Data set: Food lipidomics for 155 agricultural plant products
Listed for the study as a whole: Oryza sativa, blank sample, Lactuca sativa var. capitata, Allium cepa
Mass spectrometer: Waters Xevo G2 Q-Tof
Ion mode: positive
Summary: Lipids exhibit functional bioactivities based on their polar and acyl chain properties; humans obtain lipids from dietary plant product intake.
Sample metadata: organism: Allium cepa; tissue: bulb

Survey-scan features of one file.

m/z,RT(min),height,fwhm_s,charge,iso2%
500.884,1.10,3.3e2,1,-,-
171.084,1.11,5.9e2,3,-,-
237.046,1.11,3.9e2,4,-,-
217.019,1.12,6.7e2,3,-,-
552.015,1.12,5.2e2,7,-,-
170.925,1.12,3.1e2,1,-,-
115.042,1.12,2.8e2,2,-,-
420.959,1.12,8.4e2,5,-,-
251.000,1.12,3.0e2,2,-,-
179.000,1.13,6.4e2,4,-,-
374.911,1.13,5.8e2,2,-,-
104.983,1.13,5.5e2,2,-,-
422.949,1.13,3.7e2,2,-,-
307.028,1.13,3.1e2,4,-,-
454.922,1.13,6.1e2,4,-,-
224.957,1.13,5.2e2,2,-,-
478.984,1.13,5.2e2,3,-,-
237.041,1.13,4.6e2,2,-,-
340.008,1.13,4.4e2,2,-,-
171.081,1.13,6.6e2,3,-,-
258.942,1.13,5.1e2,8,-,-
404.977,1.13,4.8e2,3,-,-
487.069,1.14,6.8e2,3,-,-
376.913,1.14,5.7e2,2,-,-
251.006,1.14,5.1e2,4,-,-
390.999,1.14,4.7e2,2,-,-
226.968,1.14,4.4e2,7,-,-
161.006,1.14,3.8e2,3,-,-
463.000,1.14,3.7e2,3,-,-
422.964,1.14,3.5e2,3,-,-
129.101,1.14,3.2e2,2,-,-
280.964,1.14,8.5e2,2,-,-
201.041,1.14,7.7e2,2,-,-
517.008,1.14,3.3e2,3,-,-
147.932,1.15,6.8e2,9,-,-
374.897,1.15,3.4e2,2,-,-
144.005,1.15,3.0e2,2,-,-
268.999,1.15,1.1e3,4,-,-
553.009,1.15,6.3e2,4,-,-
149.930,1.15,6.0e2,4,-,-
